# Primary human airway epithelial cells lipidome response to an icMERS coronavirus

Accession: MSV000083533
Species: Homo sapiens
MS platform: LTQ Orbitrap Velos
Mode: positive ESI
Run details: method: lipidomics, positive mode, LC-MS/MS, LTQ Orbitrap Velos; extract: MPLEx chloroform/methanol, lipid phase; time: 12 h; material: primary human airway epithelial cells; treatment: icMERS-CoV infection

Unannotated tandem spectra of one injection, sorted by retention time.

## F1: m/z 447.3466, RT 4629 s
mz,intensity
99.0730,122
141.1078,597
148.9866,36
287.1605,22
289.1162,999
307.3109,313
387.3559,53
429.4714,94
431.1785,42

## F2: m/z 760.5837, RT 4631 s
mz,intensity
184.0446,999
504.2937,21
505.2415,26
619.7596,25
702.6429,39
742.9678,52

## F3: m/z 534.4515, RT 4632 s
mz,intensity
393.4244,156
415.9978,533
417.0461,140
431.2226,106
434.1272,158
446.4965,92
474.0740,516
474.9336,546
476.1021,307
491.3204,98
492.5713,234
506.2064,116
516.4995,999
517.4986,485

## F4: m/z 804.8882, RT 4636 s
mz,intensity
124.9992,30
133.0849,22
164.0085,42
184.0733,999
185.0772,110
300.3260,138
338.3855,39
356.3882,221
618.1335,23
680.6296,30
767.9711,24
804.8920,795

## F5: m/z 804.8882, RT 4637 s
mz,intensity
184.1670,25
356.4149,999
746.7551,34
761.9407,39
786.9667,79
787.7013,27

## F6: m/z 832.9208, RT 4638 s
mz,intensity
146.9812,21
184.0732,999
185.0768,104
300.3260,143
328.3588,23
338.3778,256
356.3882,26
744.8246,28
745.4767,27
814.9097,24
832.9216,396

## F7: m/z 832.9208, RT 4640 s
mz,intensity
184.0347,71
282.3265,33
300.3329,999
301.0361,25
355.1247,55
356.2239,54
636.8724,26
745.0872,46
772.8978,37
773.7135,56
774.7472,35
814.9738,194
815.9674,86

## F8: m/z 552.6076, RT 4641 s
mz,intensity
296.3557,488
297.3499,78
496.3531,70
534.7132,999
535.6978,444

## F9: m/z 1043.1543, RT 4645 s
mz,intensity
761.8591,90
774.2800,106
783.7378,78
885.0717,108
898.9137,120
969.2562,92
971.3154,84
983.1890,285
983.9061,111
997.4143,145
1006.7695,101
1007.9888,207
1025.2659,999
1026.4030,691

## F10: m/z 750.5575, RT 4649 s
mz,intensity
361.3030,73
390.2781,274
412.3286,139
576.8967,66
577.8157,139
578.7485,72
579.7705,162
626.7662,134
627.6688,65
652.8383,70
690.7242,67
707.6057,999
732.6888,230
733.5995,71

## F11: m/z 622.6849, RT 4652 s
mz,intensity
562.3041,43
563.0078,90
564.3694,43
604.7909,999
605.6509,109

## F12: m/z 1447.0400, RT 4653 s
mz,intensity
844.4796,131
853.7728,427
854.7673,209
869.9404,314
871.6582,571
872.6289,999
873.6428,140
899.8184,151
1260.3459,145
1383.6569,152
1387.7548,217
1397.8386,143
1428.7931,487
1429.8868,432

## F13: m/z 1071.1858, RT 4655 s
mz,intensity
337.2892,43
526.6510,27
589.5605,31
838.1263,49
900.1066,33
923.1461,26
966.0204,41
993.2404,39
1005.2303,61
1011.2207,82
1012.8668,59
1039.5969,61
1052.6299,118
1054.1387,999

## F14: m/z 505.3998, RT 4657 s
mz,intensity
364.2794,133
417.1792,105
418.3434,107
445.1560,409
446.2888,95
447.2375,120
448.0748,78
461.3712,112
463.3779,90
469.4705,115
475.7067,135
487.4761,999
488.3998,146
496.9950,247

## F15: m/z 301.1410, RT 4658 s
mz,intensity
234.8994,15
240.2319,60
241.1486,5
245.0775,13
258.8988,43
276.8170,9
276.9097,38
277.8260,43
282.3152,16
283.2032,9
283.3194,6
291.8421,7
294.8275,24
301.1411,999

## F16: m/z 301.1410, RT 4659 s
mz,intensity
179.1406,99
214.2502,161
223.2022,136
227.1756,102
230.2881,94
240.2869,638
241.1867,416
243.1405,214
255.1822,298
257.1871,107
259.2107,102
265.2766,94
283.2661,999
284.3340,131

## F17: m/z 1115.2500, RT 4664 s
mz,intensity
410.3951,153
818.1237,194
863.7212,352
932.1066,330
954.2135,177
997.2113,152
1029.0779,181
1054.9984,180
1056.3361,674
1077.5499,156
1083.9819,163
1097.3322,999
1098.2015,318
1111.1632,357

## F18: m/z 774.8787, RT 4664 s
mz,intensity
184.0735,17
522.5976,8
774.8784,999

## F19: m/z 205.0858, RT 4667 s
mz,intensity
121.1003,629
135.1161,999
158.0692,471
161.9826,575
196.9575,557

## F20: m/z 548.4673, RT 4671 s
mz,intensity
264.2915,125
418.3912,69
475.5213,543
489.3848,130
490.3667,71
504.5667,72
506.7687,98
512.5986,89
518.8950,99
520.5479,84
529.4835,68
530.5842,999
531.4916,615
532.2309,95

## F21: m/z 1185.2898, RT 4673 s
mz,intensity
595.7455,56
777.9410,62
837.0684,52
851.8604,54
1094.5962,44
1098.0126,43
1100.1798,295
1100.9791,91
1122.5891,68
1125.2935,105
1126.1616,68
1167.3640,336
1168.5153,588
1185.3035,999

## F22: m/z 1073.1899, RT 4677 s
mz,intensity
472.5757,243
512.7053,228
791.9713,297
890.3599,322
923.7822,249
939.8827,209
941.5070,331
988.9393,268
1012.9243,249
1014.0377,660
1014.9951,880
1054.6494,572
1055.4740,958
1056.3162,999

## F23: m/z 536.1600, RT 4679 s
mz,intensity
149.0450,363
167.0556,147
221.0841,85
223.0634,97
281.0513,509
299.0620,999
320.9193,118
344.9767,115
359.0283,142
415.0366,525
417.8575,282
451.8623,87
476.8706,704
503.1082,94

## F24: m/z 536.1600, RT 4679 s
mz,intensity
281.0406,192
417.9027,25
475.9691,37
476.9626,43
503.1426,324
517.5511,39
519.1407,999
519.9661,22

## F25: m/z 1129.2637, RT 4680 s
mz,intensity
622.1689,129
774.6711,135
781.6886,140
785.9213,125
809.0052,211
812.8073,134
830.2072,176
846.7637,173
946.3884,194
1069.8948,999
1078.8085,352
1093.1273,133
1111.1932,894
1112.2604,300

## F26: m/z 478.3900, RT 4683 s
mz,intensity
281.9132,23
304.9045,109
322.9146,323
360.8387,276
418.8563,135
419.8524,999
437.8620,49
478.3893,25

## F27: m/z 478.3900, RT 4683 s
mz,intensity
337.3580,164
360.9023,112
390.3029,70
404.3528,86
418.0275,334
419.2666,304
420.1002,193
421.3102,99
436.9782,90
442.3309,96
443.5041,75
460.3603,999
461.3815,486
462.4459,88

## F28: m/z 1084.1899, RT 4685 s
mz,intensity
604.6448,84
691.8220,83
965.3425,80
968.3770,90
980.8928,114
1024.9919,152
1027.2094,99
1032.2316,80
1039.2456,114
1044.2655,116
1049.2548,165
1050.3481,171
1067.2617,999
1068.2814,732

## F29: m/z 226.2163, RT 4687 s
mz,intensity
86.0988,243
123.1428,48
127.1716,25
165.2047,42
166.1337,418
167.1850,999
168.1982,52
184.1260,63
208.1938,284
209.2466,153

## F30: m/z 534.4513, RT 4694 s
mz,intensity
393.4119,167
407.3369,113
415.8754,268
433.8043,122
448.5157,84
449.5151,94
473.3400,96
474.2829,479
475.0735,445
476.2147,239
493.0052,135
498.9620,96
516.4913,999
517.4385,512

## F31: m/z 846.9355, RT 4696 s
mz,intensity
125.0000,13
184.0732,588
185.0766,62
186.0782,14
338.3784,12
356.3885,167
534.6005,17
547.4654,13
575.4988,13
590.6557,47
828.9240,22
846.9366,999

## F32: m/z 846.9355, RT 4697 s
mz,intensity
184.1311,186
357.2963,256
547.6408,265
549.6102,201
573.6812,107
575.7073,395
577.7501,135
590.7897,139
661.8088,643
786.6866,175
787.7806,200
789.0339,89
829.1285,999
830.0748,551

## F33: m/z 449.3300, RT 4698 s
mz,intensity
141.1435,731
142.1804,518
289.2146,494
290.2408,999
291.2843,860
308.2267,359
373.3634,169
389.4225,568
390.3701,184
391.3812,482
405.3284,264
413.4219,154
432.3849,595
433.1597,155

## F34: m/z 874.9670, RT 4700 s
mz,intensity
300.3522,999
549.6875,34
575.6282,489
577.5638,142
601.6757,132
603.6725,316
605.7147,31
689.8958,60
789.8722,52
790.7727,31
816.8721,29
839.8506,36
857.0332,220
858.0017,289

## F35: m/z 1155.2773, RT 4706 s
mz,intensity
614.7931,58
806.9565,48
807.8798,44
997.0687,66
1039.4980,49
1095.0536,66
1097.1670,46
1108.8047,45
1111.7429,69
1115.4227,57
1137.3372,237
1138.1589,46
1139.1844,56
1155.2878,999

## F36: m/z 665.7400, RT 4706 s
mz,intensity
338.3780,50
352.3936,910
353.3970,299
356.3885,110
357.3917,36
646.7221,238
647.7262,195
665.7366,999

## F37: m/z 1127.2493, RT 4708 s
mz,intensity
507.1576,226
782.7520,174
790.8782,182
885.4639,163
945.1382,147
1004.9083,165
1041.3293,148
1065.3290,237
1067.5444,627
1068.2727,284
1091.4030,181
1095.4113,193
1109.2438,999
1110.5829,390

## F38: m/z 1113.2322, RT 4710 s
mz,intensity
580.4575,268
839.7292,289
852.8574,291
867.1538,275
883.6012,441
982.8271,314
1022.2445,489
1035.2203,227
1053.4135,279
1054.0699,414
1066.5549,354
1082.3990,299
1095.3859,999
1096.1727,263

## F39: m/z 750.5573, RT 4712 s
mz,intensity
361.4019,34
387.0551,33
390.3954,135
412.3873,69
587.7604,51
609.8048,83
626.8578,86
652.6178,84
690.4230,49
706.7968,33
707.6614,999
732.1260,67
732.7762,183
733.5887,65

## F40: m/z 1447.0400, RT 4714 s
mz,intensity
843.3336,242
853.5875,316
854.5459,453
868.7225,156
871.6356,999
872.7189,632
899.5524,134
1193.1506,169
1373.5840,162
1387.8689,160
1388.8892,213
1428.7637,248
1429.6643,478
1430.9120,155

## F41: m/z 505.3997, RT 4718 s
mz,intensity
283.1073,156
297.1042,76
391.1647,84
401.3597,80
417.2265,104
420.1982,106
445.2922,542
446.2827,155
447.4273,111
461.2848,75
463.4575,152
487.4137,999
488.4106,282
497.0518,141

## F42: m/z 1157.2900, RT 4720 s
mz,intensity
547.7018,349
749.5531,335
808.8544,440
809.8716,407
851.3372,362
879.0731,322
994.9233,603
1070.0536,363
1097.1973,356
1099.7527,535
1116.3114,331
1139.5725,999
1140.4137,512
1148.4138,503

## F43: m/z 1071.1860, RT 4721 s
mz,intensity
538.5856,78
772.7275,95
788.0499,100
811.8022,85
828.8817,85
857.5830,89
996.0469,74
1008.5194,72
1011.4449,215
1013.0148,131
1026.1458,85
1035.8322,143
1053.2935,782
1054.3375,999

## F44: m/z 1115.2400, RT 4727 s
mz,intensity
616.9051,408
705.7561,412
805.8629,601
839.3094,491
905.5079,387
932.1404,432
953.0480,756
964.0348,387
1027.3206,421
1030.4792,429
1056.0040,999
1097.1837,944
1098.0032,487
1098.6787,442

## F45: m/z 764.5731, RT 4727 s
mz,intensity
102.1277,851
120.9662,188
155.1958,76
164.0081,208
184.0732,999
185.0771,272
186.0784,202
187.0800,77
370.8310,61
591.5453,63
601.5109,71
605.5492,93
623.4982,191
688.3905,67

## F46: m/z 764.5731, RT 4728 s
mz,intensity
184.1239,296
390.4773,215
493.6533,253
605.7475,785
623.5851,622
627.7234,337
640.5892,583
666.6492,537
704.6749,683
705.3717,231
721.7302,886
729.7965,238
746.5918,999
747.6550,623

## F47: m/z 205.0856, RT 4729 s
mz,intensity
121.1001,650
135.1169,999
172.8226,683
177.0888,648

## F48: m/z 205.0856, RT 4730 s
mz,intensity
112.9364,50
119.1070,54
120.9563,123
123.1335,58
135.1328,50
145.1775,168
147.0305,342
149.1001,999
163.1038,33
164.0964,91
187.1313,443
188.0926,228
203.1681,117

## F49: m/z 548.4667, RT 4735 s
mz,intensity
474.5542,133
475.5281,429
477.0918,108
488.1962,209
489.1434,139
490.2634,130
502.4421,71
505.2578,97
512.5414,94
513.3892,130
520.2146,101
530.5274,999
531.4326,403
532.1961,93

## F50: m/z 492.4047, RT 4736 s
mz,intensity
407.7763,78
418.4719,70
429.3333,59
432.3441,301
433.4536,150
434.3924,96
447.3399,999
448.2527,60
449.3255,70
450.3454,122
456.5054,69
474.4341,610
475.4280,334
483.8765,108

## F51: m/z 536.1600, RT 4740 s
mz,intensity
149.0447,393
167.0552,144
221.0843,83
223.0633,77
281.0508,477
299.0614,999
320.9191,148
344.9758,110
359.0280,136
415.0359,541
417.8568,325
451.8619,103
476.8698,693
503.1062,95

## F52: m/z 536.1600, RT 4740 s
mz,intensity
281.0865,215
417.9281,24
476.0658,30
476.9792,30
503.1823,352
517.5951,22
519.1765,999
519.9809,21

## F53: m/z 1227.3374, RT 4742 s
mz,intensity
675.9452,95
679.9165,41
834.6331,44
836.4307,66
859.5291,54
913.3069,41
961.2499,53
1072.0416,83
1097.5685,97
1124.3077,42
1166.2622,52
1167.6027,114
1209.4204,123
1210.5853,999

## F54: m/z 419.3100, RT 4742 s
mz,intensity
117.0698,106
149.0232,159
335.8304,40
359.8460,37
360.8386,999
378.8485,32

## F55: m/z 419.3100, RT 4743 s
mz,intensity
117.1519,72
127.0329,339
149.0924,164
221.1770,97
275.1413,999
293.2326,367
297.2521,224
345.2002,69
359.2226,139
360.2268,72
361.0554,122
363.2571,55
401.3587,384
402.3951,120

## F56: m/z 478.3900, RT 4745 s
mz,intensity
263.9007,24
304.9043,103
322.9147,312
359.8438,34
360.8391,286
418.8550,125
419.8527,999
436.8564,22
437.8616,34

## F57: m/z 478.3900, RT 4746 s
mz,intensity
360.1879,208
360.9500,234
418.2415,464
419.0753,580
420.2735,407
421.2560,232
433.5013,187
435.2354,237
436.3221,292
447.4275,204
459.7820,473
460.4074,999
461.2940,830
469.6665,305

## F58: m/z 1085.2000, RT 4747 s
mz,intensity
365.0739,110
655.6685,109
840.0354,123
936.0857,198
951.3593,124
1024.3174,103
1025.7625,244
1026.9755,128
1049.5443,136
1055.2726,136
1056.0828,131
1066.3871,117
1067.2676,901
1068.3933,999

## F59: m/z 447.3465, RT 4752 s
mz,intensity
99.0644,145
141.0611,630
149.0023,47
287.9518,31
289.1418,999
307.2406,298
429.3937,31
431.2565,28

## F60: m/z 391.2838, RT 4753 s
mz,intensity
71.0925,105
113.0891,295
149.0085,849
167.0221,185
261.0297,187
279.0991,999
331.1295,24
373.2317,46
